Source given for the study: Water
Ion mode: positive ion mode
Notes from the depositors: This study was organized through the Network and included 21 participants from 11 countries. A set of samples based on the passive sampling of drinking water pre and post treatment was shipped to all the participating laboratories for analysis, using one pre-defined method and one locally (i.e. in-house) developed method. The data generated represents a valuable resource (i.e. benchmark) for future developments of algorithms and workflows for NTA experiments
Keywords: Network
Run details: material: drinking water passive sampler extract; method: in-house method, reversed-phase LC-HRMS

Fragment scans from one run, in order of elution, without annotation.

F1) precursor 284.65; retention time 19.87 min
105.067   84 / 107.082   63 / 107.086   65 / 119.083   100 / 119.086   69 / 121.100   61 / 123.078   60 / 131.085   67 / 132.063   72 / 132.066   80 / 133.099   75 / 135.079   62 / 143.083   55 / 143.086   63 / 145.097   57 / 145.100   94 / 155.081   59 / 157.097   75 / 157.100   75 / 159.111   54 / 159.114   60 / 161.093   59 / 161.097   59 / 169.098   53 / 171.116   85 / 173.092   61 / 185.132   54 / 195.114   61

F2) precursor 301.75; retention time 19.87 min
105.067   74 / 107.083   71 / 107.086   58 / 109.062   78 / 119.083   88 / 119.086   76 / 131.083   63 / 133.099   66 / 135.076   60 / 135.079   62 / 145.100   100 / 147.113   75 / 155.083   70 / 157.100   68 / 159.079   60 / 159.114   60 / 169.100   69 / 171.114   75 / 173.090   63 / 173.098   66 / 175.111   81 / 181.099   63 / 185.094   57 / 187.111   76 / 197.129   62 / 213.129   66 / 247.089   58 / 253.159   68

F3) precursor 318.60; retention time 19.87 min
105.067   77 / 107.083   82 / 109.064   79 / 119.085   80 / 121.063   64 / 123.080   67 / 143.081   68 / 145.100   75 / 149.093   65 / 154.120   80 / 157.098   100 / 157.102   70 / 159.114   65 / 161.095   76 / 171.116   81 / 173.092   76 / 173.096   78 / 180.137   66 / 180.141   78 / 183.115   65 / 187.109   76 / 187.113   66 / 189.125   70 / 197.129   66 / 211.113   85 / 213.125   78 / 315.155   70 / 315.160   66

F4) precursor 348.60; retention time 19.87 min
105.067   69 / 107.086   62 / 119.083   100 / 121.099   68 / 123.076   71 / 123.080   69 / 131.085   83 / 133.102   68 / 135.079   78 / 145.102   73 / 149.095   62 / 157.097   90 / 157.100   79 / 159.077   68 / 159.116   60 / 161.093   82 / 171.112   60 / 173.094   89 / 173.098   67 / 175.074   59 / 177.086   61 / 185.092   62 / 187.109   62 / 189.088   70 / 195.116   71 / 213.129   63 / 225.128   70 / 229.122   65

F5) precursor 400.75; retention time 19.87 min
107.084   61 / 109.064   58 / 119.082   61 / 119.086   60 / 123.078   64 / 133.099   55 / 135.077   72 / 135.080   100 / 145.099   63 / 149.093   60 / 159.116   54 / 161.095   69 / 171.114   54 / 173.092   70 / 173.096   64 / 175.109   57 / 187.107   55 / 189.090   52 / 199.105   57 / 215.108   53 / 265.122   59 / 373.158   64 / 373.167   53 / 373.191   57 / 375.179   53 / 379.190   52 / 387.178   60 / 389.164   58

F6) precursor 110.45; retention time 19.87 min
51.021   9 / 53.037   6 / 55.054   8 / 55.934   81 / 56.941   13 / 57.031   4 / 57.934   32 / 58.064   100 / 59.072   31 / 59.928   11 / 60.985   4 / 62.928   16 / 65.038   13 / 67.052   8 / 71.928   8 / 71.931   4 / 72.937   35 / 77.037   24 / 79.052   10 / 79.942   4 / 80.046   7 / 80.049   7 / 81.070   4 / 81.936   79 / 91.052   17 / 102.045   4 / 103.952   4 / 105.069   7

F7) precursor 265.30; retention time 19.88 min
91.052   50 / 105.067   100 / 107.083   49 / 119.082   88 / 119.085   90 / 129.068   55 / 131.083   67 / 133.099   53 / 135.079   69 / 142.076   53 / 143.083   78 / 145.100   76 / 147.079   60 / 155.083   66 / 155.087   51 / 157.098   89 / 157.102   86 / 159.077   62 / 159.114   62 / 161.093   58 / 169.100   47 / 171.110   46 / 171.116   75 / 173.094   48 / 183.111   46 / 183.115   58 / 199.117   51 / 213.129   50

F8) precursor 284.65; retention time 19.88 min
105.067   95 / 105.070   68 / 107.083   67 / 109.065   43 / 117.070   47 / 119.083   100 / 131.083   86 / 132.063   64 / 133.060   41 / 133.099   49 / 133.102   42 / 143.081   69 / 143.086   53 / 145.099   80 / 147.080   54 / 155.083   48 / 157.100   80 / 159.077   49 / 159.113   48 / 159.116   49 / 160.058   53 / 169.098   53 / 171.116   54 / 173.094   64 / 175.070   54 / 175.108   46 / 187.113   63 / 201.123   44

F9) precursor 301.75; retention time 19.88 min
105.069   100 / 107.084   84 / 119.083   99 / 121.063   65 / 123.076   66 / 129.068   60 / 131.083   75 / 131.087   71 / 133.099   79 / 133.102   76 / 135.079   57 / 143.083   77 / 143.086   67 / 145.099   83 / 147.080   69 / 157.097   96 / 157.102   75 / 159.116   71 / 169.102   79 / 171.118   77 / 173.094   90 / 175.111   80 / 183.113   68 / 187.111   67 / 197.129   58 / 199.109   88 / 215.108   57 / 259.129   64

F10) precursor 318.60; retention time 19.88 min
105.067   74 / 107.086   72 / 119.083   90 / 123.081   70 / 133.102   84 / 135.080   80 / 143.083   83 / 154.121   78 / 157.097   100 / 157.104   99 / 159.116   83 / 161.093   91 / 169.104   84 / 171.118   89 / 173.094   74 / 175.109   75 / 183.115   78 / 187.111   75 / 197.096   73 / 197.133   76 / 211.109   92 / 211.113   70 / 303.154   71 / 303.163   72 / 313.142   71 / 315.152   71 / 315.157   84 / 315.197   71

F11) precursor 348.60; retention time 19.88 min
93.068   62 / 105.070   69 / 107.083   74 / 107.086   85 / 109.062   72 / 119.085   91 / 123.078   67 / 123.081   61 / 133.099   78 / 135.080   80 / 143.083   70 / 143.086   62 / 145.099   78 / 149.095   71 / 157.097   75 / 157.102   100 / 159.079   71 / 159.114   62 / 161.095   72 / 171.114   89 / 173.094   72 / 187.111   77 / 211.109   65 / 211.113   62 / 225.126   75 / 283.167   65 / 329.174   78 / 345.171   65

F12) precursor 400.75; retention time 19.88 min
107.082   78 / 107.084   89 / 109.062   69 / 119.083   90 / 121.099   75 / 123.078   81 / 123.081   81 / 135.077   73 / 145.099   76 / 147.080   71 / 149.093   100 / 157.097   71 / 159.114   77 / 161.095   85 / 173.094   82 / 175.111   69 / 177.090   74 / 199.109   88 / 211.109   69 / 373.191   70 / 375.182   69 / 383.186   76 / 387.173   76 / 387.184   77 / 387.192   80 / 389.195   72 / 399.182   73 / 399.210   69

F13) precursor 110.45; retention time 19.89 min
50.014   5 / 51.022   11 / 53.037   8 / 55.053   9 / 55.934   85 / 56.940   15 / 56.942   16 / 57.934   32 / 58.064   100 / 59.072   32 / 59.928   11 / 60.985   5 / 62.926   14 / 62.929   14 / 65.039   12 / 67.052   6 / 71.928   8 / 72.935   37 / 77.037   26 / 79.053   13 / 80.046   5 / 80.049   7 / 81.936   88 / 90.901   6 / 91.053   19 / 98.958   5 / 103.052   5 / 105.069   9

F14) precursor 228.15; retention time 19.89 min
79.052   49 / 81.070   39 / 91.052   70 / 93.068   57 / 93.071   37 / 105.069   100 / 107.084   62 / 115.052   46 / 117.067   47 / 119.083   86 / 123.080   37 / 128.060   62 / 129.068   80 / 129.072   36 / 131.083   70 / 133.099   49 / 141.067   41 / 141.070   44 / 142.072   37 / 142.077   42 / 143.083   60 / 145.100   68 / 155.087   38 / 157.098   50 / 159.079   36 / 159.114   44 / 171.116   39 / 173.094   39

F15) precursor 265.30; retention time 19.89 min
55.053   44 / 105.066   100 / 107.084   69 / 117.070   46 / 119.085   82 / 121.062   47 / 123.080   46 / 129.068   59 / 131.083   75 / 131.087   60 / 133.097   64 / 133.104   51 / 135.079   45 / 143.083   86 / 145.100   88 / 155.083   52 / 157.098   87 / 157.102   75 / 159.077   54 / 159.114   59 / 159.118   44 / 161.095   65 / 169.100   69 / 171.114   68 / 173.096   57 / 175.111   45 / 181.099   52 / 187.109   50

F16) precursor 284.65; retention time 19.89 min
105.066   87 / 105.069   67 / 107.084   67 / 119.083   100 / 123.076   56 / 123.080   65 / 129.066   57 / 131.083   83 / 133.099   63 / 135.079   57 / 142.076   54 / 143.085   79 / 145.099   91 / 157.100   72 / 157.104   76 / 159.077   56 / 159.114   71 / 160.058   64 / 161.095   64 / 171.114   66 / 173.094   75 / 173.098   65 / 173.131   53 / 175.111   58 / 187.111   57 / 189.086   53 / 199.109   57 / 211.111   62

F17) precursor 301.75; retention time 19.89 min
105.069   88 / 119.083   100 / 131.083   73 / 133.099   59 / 135.076   62 / 135.080   63 / 143.085   89 / 145.099   87 / 145.102   70 / 155.083   62 / 157.098   78 / 157.102   75 / 157.105   58 / 159.081   60 / 159.116   88 / 161.091   65 / 161.095   62 / 169.096   70 / 171.112   70 / 173.094   70 / 181.099   58 / 183.113   57 / 195.114   64 / 197.129   59 / 211.109   68 / 213.092   61 / 239.141   63 / 257.150   59

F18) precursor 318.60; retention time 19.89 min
105.069   64 / 107.082   65 / 107.084   73 / 109.062   71 / 119.083   100 / 119.086   70 / 121.097   70 / 131.082   64 / 133.099   81 / 135.079   97 / 143.083   66 / 145.099   73 / 145.102   67 / 149.093   69 / 157.097   62 / 157.100   96 / 159.077   74 / 159.114   74 / 161.093   74 / 169.100   62 / 183.120   69 / 187.113   61 / 197.127   73 / 199.111   64 / 211.111   72 / 213.123   65 / 227.144   66 / 241.123   69

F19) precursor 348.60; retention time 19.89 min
105.070   90 / 107.082   90 / 107.084   96 / 109.063   91 / 119.083   100 / 131.085   82 / 133.099   87 / 135.077   92 / 135.080   97 / 143.085   84 / 145.099   94 / 145.102   77 / 147.079   76 / 157.097   100 / 157.100   95 / 159.113   80 / 159.116   81 / 161.093   92 / 171.118   99 / 173.092   92 / 187.111   85 / 197.131   81 / 199.111   78 / 213.123   76 / 213.127   83 / 215.104   76 / 229.122   78 / 329.169   84

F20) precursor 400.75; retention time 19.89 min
107.084   88 / 119.082   92 / 119.085   100 / 121.063   99 / 123.078   88 / 131.085   70 / 133.100   78 / 135.077   87 / 149.093   73 / 157.102   74 / 161.091   70 / 161.095   88 / 163.074   67 / 173.092   76 / 173.096   85 / 175.109   84 / 177.090   66 / 187.111   87 / 197.096   73 / 199.107   68 / 225.128   69 / 373.161   75 / 373.172   72 / 373.196   73 / 383.186   67 / 389.156   70 / 389.161   72 / 389.197   84

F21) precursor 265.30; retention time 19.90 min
105.067   83 / 107.082   46 / 109.063   45 / 119.083   100 / 128.060   48 / 129.066   50 / 129.069   49 / 131.080   69 / 131.085   60 / 133.100   51 / 135.079   48 / 142.076   44 / 143.085   67 / 145.100   96 / 155.083   57 / 155.088   49 / 156.092   52 / 157.097   83 / 157.100   84 / 157.104   60 / 159.114   63 / 161.093   45 / 169.098   61 / 171.114   58 / 173.092   60 / 183.115   57 / 187.109   48 / 199.107   50

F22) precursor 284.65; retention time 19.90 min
105.067   76 / 107.084   59 / 117.068   46 / 119.085   100 / 121.062   52 / 121.065   48 / 123.080   50 / 131.083   71 / 132.063   64 / 133.065   46 / 133.100   50 / 135.079   58 / 143.083   73 / 145.099   92 / 147.114   49 / 149.096   54 / 157.098   77 / 157.102   64 / 159.077   45 / 159.114   44 / 160.058   52 / 161.093   65 / 169.098   56 / 171.114   58 / 171.120   45 / 173.094   47 / 183.113   49 / 187.109   54

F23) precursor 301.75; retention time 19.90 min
95.085   63 / 105.066   100 / 107.083   81 / 119.082   74 / 119.085   94 / 131.083   81 / 133.102   61 / 135.076   79 / 135.079   60 / 137.093   77 / 143.083   94 / 145.099   67 / 147.077   74 / 147.114   64 / 149.095   60 / 155.083   57 / 157.095   64 / 157.098   75 / 159.111   56 / 159.114   62 / 161.093   55 / 169.098   70 / 171.114   65 / 173.094   79 / 175.072   58 / 185.094   59 / 185.130   63 / 299.163   59

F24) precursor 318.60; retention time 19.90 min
93.068   52 / 95.085   56 / 105.066   58 / 107.083   59 / 119.080   71 / 119.083   71 / 121.063   53 / 121.100   60 / 123.081   65 / 131.085   57 / 133.099   52 / 135.080   60 / 143.083   52 / 145.097   76 / 145.104   51 / 157.097   100 / 157.102   67 / 159.081   61 / 159.113   55 / 163.072   52 / 169.100   59 / 171.112   62 / 173.094   69 / 187.107   56 / 187.111   53 / 199.107   67 / 253.119   62 / 315.155   61

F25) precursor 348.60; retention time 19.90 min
107.082   75 / 119.083   99 / 123.080   87 / 131.083   66 / 133.099   77 / 135.077   74 / 143.083   67 / 145.095   76 / 145.099   87 / 147.077   69 / 149.096   70 / 157.097   100 / 157.100   96 / 159.113   84 / 161.091   79 / 161.095   77 / 169.096   69 / 171.114   99 / 173.094   98 / 185.094   72 / 187.109   91 / 187.111   91 / 201.091   68 / 203.107   68 / 213.123   73 / 213.127   73 / 227.104   70 / 255.135   71

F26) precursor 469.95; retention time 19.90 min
135.079   68 / 439.210   60 / 441.184   77 / 441.192   78 / 441.201   91 / 443.161   69 / 443.176   92 / 443.191   69 / 443.200   78 / 443.206   76 / 443.215   65 / 443.224   62 / 445.173   60 / 447.202   70 / 447.226   64 / 449.196   65 / 449.220   61 / 451.207   69 / 453.186   63 / 453.222   67 / 455.206   99 / 455.224   74 / 457.188   63 / 457.215   69 / 459.207   88 / 461.183   100 / 465.216   62 / 467.235   60

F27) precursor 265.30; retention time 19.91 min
105.068   98 / 107.085   54 / 119.083   100 / 128.060   56 / 129.068   61 / 129.071   49 / 131.082   83 / 133.099   76 / 143.085   80 / 145.099   91 / 147.077   52 / 147.115   50 / 155.085   61 / 157.098   94 / 157.102   70 / 159.077   72 / 159.114   58 / 169.096   74 / 169.100   55 / 171.114   67 / 173.090   89 / 173.096   55 / 173.133   49 / 183.115   61 / 183.119   53 / 185.096   50 / 197.131   52 / 199.109   53

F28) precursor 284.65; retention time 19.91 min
105.066   74 / 105.069   86 / 107.082   60 / 119.083   100 / 119.086   75 / 121.100   67 / 131.082   61 / 132.064   77 / 133.099   84 / 135.081   68 / 143.085   66 / 145.099   83 / 145.102   66 / 157.098   83 / 157.104   56 / 159.111   65 / 159.114   78 / 160.058   65 / 161.093   79 / 169.098   75 / 171.114   70 / 173.094   61 / 173.133   60 / 175.072   63 / 175.109   64 / 185.130   62 / 197.127   58 / 203.105   70

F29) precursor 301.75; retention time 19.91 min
105.069   100 / 107.083   57 / 119.085   99 / 121.097   65 / 123.080   83 / 131.084   82 / 133.099   59 / 135.079   60 / 143.083   71 / 145.100   68 / 155.085   63 / 157.098   94 / 157.102   73 / 159.079   67 / 159.111   63 / 159.118   67 / 169.098   60 / 171.112   68 / 171.118   66 / 173.092   69 / 173.096   66 / 183.113   56 / 183.117   58 / 187.111   75 / 191.105   60 / 195.114   62 / 197.129   61 / 241.121   61

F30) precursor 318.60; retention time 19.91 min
105.066   98 / 105.069   69 / 107.085   79 / 119.082   100 / 119.085   87 / 121.100   69 / 131.085   67 / 135.077   72 / 145.099   68 / 147.115   72 / 155.085   62 / 157.097   76 / 157.104   73 / 159.113   65 / 159.116   70 / 161.095   62 / 169.096   83 / 171.116   83 / 173.094   72 / 175.074   67 / 175.111   65 / 181.097   67 / 185.096   83 / 195.116   68 / 197.096   63 / 201.125   76 / 239.108   70 / 315.150   79

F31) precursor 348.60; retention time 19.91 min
107.083   73 / 109.064   61 / 119.085   100 / 121.063   69 / 121.100   84 / 123.080   83 / 133.099   61 / 135.077   78 / 143.083   72 / 145.099   90 / 147.079   69 / 157.097   75 / 157.102   63 / 159.079   60 / 161.095   88 / 171.112   70 / 171.116   64 / 173.094   74 / 175.076   56 / 175.109   61 / 187.109   76 / 187.113   60 / 189.092   73 / 199.109   65 / 201.125   65 / 201.129   57 / 225.126   57 / 241.121   59

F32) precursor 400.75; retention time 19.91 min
107.083   73 / 109.065   59 / 119.085   74 / 123.077   74 / 123.081   72 / 133.102   64 / 135.077   84 / 145.104   71 / 159.079   63 / 159.114   62 / 161.093   100 / 171.114   64 / 173.094   67 / 185.094   67 / 189.088   87 / 199.109   92 / 281.149   60 / 373.156   63 / 373.164   71 / 375.165   70 / 375.185   96 / 379.182   59 / 385.162   60 / 387.173   62 / 387.179   58 / 389.148   60 / 389.189   59 / 391.175   59

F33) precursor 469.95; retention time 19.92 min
123.078   84 / 433.179   78 / 437.186   66 / 439.202   71 / 439.228   71 / 441.163   73 / 441.181   62 / 441.187   71 / 441.202   77 / 443.191   66 / 443.203   75 / 443.209   64 / 445.183   78 / 445.215   64 / 447.155   66 / 449.202   65 / 449.211   64 / 449.223   66 / 453.198   64 / 453.210   62 / 455.191   62 / 455.203   69 / 455.215   70 / 457.188   75 / 457.215   100 / 459.195   73 / 461.171   63 / 461.201   71

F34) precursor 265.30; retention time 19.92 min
105.068   100 / 107.083   59 / 119.085   87 / 128.062   49 / 129.068   59 / 131.085   80 / 133.097   48 / 133.102   57 / 142.079   56 / 143.081   70 / 145.099   78 / 155.083   64 / 157.098   89 / 159.081   48 / 159.113   57 / 159.118   67 / 161.095   57 / 169.100   49 / 171.114   59 / 171.118   48 / 173.092   51 / 173.096   62 / 175.111   60 / 183.113   53 / 183.117   50 / 185.094   57 / 187.109   53 / 213.127   54

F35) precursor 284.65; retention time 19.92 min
95.085   61 / 105.068   68 / 105.070   63 / 107.085   47 / 119.080   65 / 119.083   88 / 131.085   64 / 132.063   69 / 133.099   69 / 135.079   60 / 143.083   73 / 145.097   86 / 145.102   67 / 155.085   54 / 157.098   100 / 159.077   48 / 159.081   47 / 159.114   51 / 159.118   56 / 161.092   49 / 161.095   50 / 171.116   71 / 173.096   54 / 175.072   60 / 183.115   47 / 185.130   59 / 187.109   52 / 213.127   46

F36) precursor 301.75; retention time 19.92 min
69.031   58 / 105.069   82 / 107.085   92 / 109.064   63 / 119.083   80 / 121.063   58 / 121.099   59 / 131.082   59 / 131.085   60 / 135.079   58 / 143.081   82 / 145.097   81 / 145.100   100 / 157.095   79 / 157.100   94 / 159.081   71 / 159.114   57 / 161.093   57 / 169.100   75 / 171.114   87 / 173.092   67 / 173.096   89 / 181.099   65 / 183.113   73 / 197.131   59 / 201.125   58 / 213.125   58 / 299.156   62

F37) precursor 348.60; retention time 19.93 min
105.068   81 / 107.083   83 / 119.082   94 / 119.085   100 / 123.078   79 / 133.100   86 / 135.077   87 / 135.081   83 / 143.085   84 / 145.099   95 / 145.102   82 / 147.081   73 / 149.093   90 / 157.097   90 / 157.100   92 / 159.077   72 / 161.093   82 / 169.098   72 / 171.114   77 / 173.092   99 / 175.074   75 / 177.090   74 / 185.096   79 / 187.109   82 / 199.111   72 / 211.109   74 / 213.125   87 / 331.162   77

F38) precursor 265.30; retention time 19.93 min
95.085   48 / 105.067   98 / 107.085   50 / 119.083   100 / 121.062   55 / 129.068   67 / 131.084   90 / 133.099   56 / 135.079   51 / 142.076   62 / 143.080   59 / 143.083   84 / 143.086   69 / 145.097   61 / 145.100   59 / 155.081   46 / 155.085   52 / 156.090   48 / 157.098   98 / 159.079   45 / 159.118   56 / 161.093   52 / 169.098   73 / 171.114   66 / 173.094   54 / 185.128   52 / 187.109   50 / 197.131   48

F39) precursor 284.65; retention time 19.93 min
105.067   87 / 107.083   93 / 109.064   62 / 119.080   73 / 119.085   85 / 123.078   56 / 131.087   74 / 132.061   66 / 132.066   66 / 133.097   59 / 133.100   73 / 135.077   74 / 143.081   90 / 143.085   70 / 145.099   67 / 147.075   55 / 147.080   55 / 147.115   59 / 157.097   86 / 157.100   100 / 159.079   65 / 159.114   74 / 160.058   60 / 169.102   57 / 171.116   80 / 173.094   60 / 175.072   61 / 183.115   58

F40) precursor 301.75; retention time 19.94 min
105.067   75 / 107.082   74 / 107.086   61 / 109.064   58 / 119.083   100 / 123.076   53 / 131.082   59 / 131.085   81 / 133.100   59 / 135.079   61 / 143.081   54 / 145.097   63 / 145.102   74 / 147.077   68 / 155.083   53 / 157.098   94 / 159.081   55 / 159.114   70 / 161.093   54 / 171.114   73 / 173.092   52 / 173.096   56 / 175.108   70 / 183.115   64 / 187.105   57 / 197.131   61 / 211.144   58 / 299.163   62

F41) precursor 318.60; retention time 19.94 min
105.069   82 / 107.085   61 / 119.083   94 / 119.086   67 / 123.076   61 / 131.085   65 / 133.100   68 / 135.079   71 / 143.085   70 / 145.100   61 / 147.079   63 / 157.100   95 / 159.109   58 / 159.114   69 / 161.091   55 / 161.095   70 / 169.098   55 / 171.114   100 / 173.092   69 / 173.096   65 / 185.096   85 / 187.109   56 / 199.107   65 / 199.113   63 / 203.107   60 / 211.113   61 / 225.128   59 / 313.184   57

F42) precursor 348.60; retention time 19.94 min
105.067   54 / 107.083   66 / 119.083   100 / 123.076   51 / 133.097   75 / 135.079   53 / 135.082   48 / 143.083   48 / 145.102   46 / 147.079   50 / 147.116   45 / 149.095   48 / 157.097   73 / 157.102   58 / 159.114   56 / 161.093   46 / 171.114   61 / 173.094   49 / 175.111   60 / 183.117   44 / 185.094   54 / 187.111   53 / 201.127   47 / 211.111   44 / 217.120   49 / 229.120   54 / 243.137   44 / 257.153   47

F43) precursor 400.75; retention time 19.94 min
109.062   93 / 119.083   88 / 123.076   89 / 123.080   89 / 135.079   89 / 145.099   96 / 149.093   78 / 151.073   84 / 157.098   100 / 161.095   72 / 171.114   73 / 173.092   93 / 175.109   79 / 177.090   77 / 189.090   80 / 213.088   89 / 371.187   75 / 373.167   85 / 373.199   76 / 375.168   94 / 375.176   76 / 375.182   73 / 383.183   84 / 383.189   92 / 385.164   85 / 385.195   80 / 387.181   92 / 389.148   75

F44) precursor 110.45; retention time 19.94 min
51.021   8 / 51.024   7 / 53.035   5 / 53.038   6 / 55.053   9 / 55.934   91 / 56.941   19 / 57.934   41 / 58.064   100 / 59.072   32 / 59.929   13 / 60.986   6 / 62.928   14 / 64.926   5 / 65.038   13 / 67.051   6 / 67.053   6 / 70.064   5 / 71.927   6 / 71.929   5 / 72.937   56 / 77.038   30 / 79.052   11 / 80.049   8 / 81.936   80 / 91.053   19 / 103.053   7 / 105.067   10

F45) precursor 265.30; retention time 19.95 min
105.066   84 / 105.069   100 / 107.085   55 / 117.068   45 / 119.083   96 / 121.099   46 / 129.066   47 / 131.084   64 / 133.097   62 / 135.076   50 / 135.079   49 / 142.076   56 / 143.083   92 / 145.099   86 / 155.083   55 / 157.095   63 / 157.098   99 / 157.104   47 / 159.079   51 / 159.114   57 / 161.095   49 / 169.100   58 / 171.110   47 / 171.116   52 / 173.090   52 / 173.094   61 / 183.115   50 / 199.111   52

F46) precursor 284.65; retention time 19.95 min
105.066   90 / 105.070   70 / 107.083   66 / 119.082   87 / 119.085   84 / 121.065   59 / 121.099   61 / 131.084   66 / 132.063   85 / 133.097   82 / 133.100   63 / 135.080   58 / 143.083   89 / 145.095   61 / 145.099   98 / 147.075   53 / 147.079   74 / 157.100   90 / 159.079   65 / 159.114   100 / 160.061   59 / 161.095   62 / 169.098   54 / 171.112   62 / 173.090   54 / 173.094   78 / 183.113   62 / 187.113   57

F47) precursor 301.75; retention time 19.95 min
69.068   59 / 105.067   55 / 105.070   57 / 107.085   57 / 119.083   100 / 121.063   56 / 123.075   63 / 131.084   52 / 135.077   66 / 135.080   60 / 143.083   87 / 145.100   93 / 145.104   57 / 149.093   69 / 155.081   55 / 157.098   72 / 159.079   52 / 159.114   83 / 161.093   60 / 169.100   58 / 171.114   67 / 173.094   72 / 173.131   66 / 175.111   54 / 187.109   61 / 197.098   56 / 197.131   64 / 213.127   57

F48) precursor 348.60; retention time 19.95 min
93.068   68 / 105.069   81 / 107.083   80 / 109.064   69 / 119.082   72 / 119.086   80 / 123.076   79 / 131.084   95 / 133.099   83 / 135.077   84 / 145.099   95 / 145.102   91 / 147.077   74 / 157.097   92 / 157.100   100 / 159.079   64 / 161.095   66 / 161.097   66 / 171.114   80 / 173.094   88 / 183.113   68 / 185.096   65 / 189.086   71 / 189.090   84 / 217.120   65 / 241.120   64 / 343.153   67 / 345.164   67

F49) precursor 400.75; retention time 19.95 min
105.069   74 / 109.064   100 / 119.083   90 / 121.100   69 / 123.080   70 / 133.099   77 / 135.076   68 / 135.079   73 / 147.079   75 / 161.093   79 / 173.092   67 / 173.094   67 / 175.109   71 / 187.107   86 / 187.111   78 / 189.088   69 / 201.125   83 / 215.104   88 / 255.133   79 / 255.137   76 / 373.161   67 / 373.175   66 / 373.186   69 / 375.168   64 / 375.173   78 / 377.164   66 / 389.200   70 / 397.195   67

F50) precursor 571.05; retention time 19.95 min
513.214   97 / 515.188   77 / 515.217   93 / 517.207   84 / 518.290   72 / 519.214   70 / 521.270   79 / 523.285   71 / 527.210   87 / 529.207   100 / 529.243   92 / 531.202   93 / 531.228   76 / 533.177   72 / 533.245   74 / 535.173   68 / 541.175   87 / 541.237   67 / 543.209   74 / 543.267   97 / 545.200   70 / 545.213   98 / 547.204   69 / 549.246   66 / 553.237   69 / 555.227   70 / 557.240   67 / 565.242   72

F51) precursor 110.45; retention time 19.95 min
51.021   8 / 53.038   6 / 53.938   5 / 55.051   5 / 55.053   7 / 55.934   81 / 56.941   18 / 57.934   34 / 58.064   100 / 59.072   32 / 59.929   14 / 60.985   4 / 60.987   4 / 62.929   14 / 65.036   8 / 67.052   6 / 70.064   4 / 71.927   7 / 71.931   5 / 72.937   31 / 77.037   20 / 79.054   9 / 80.049   7 / 81.937   85 / 91.053   15 / 103.053   5 / 105.068   7 / 105.070   7
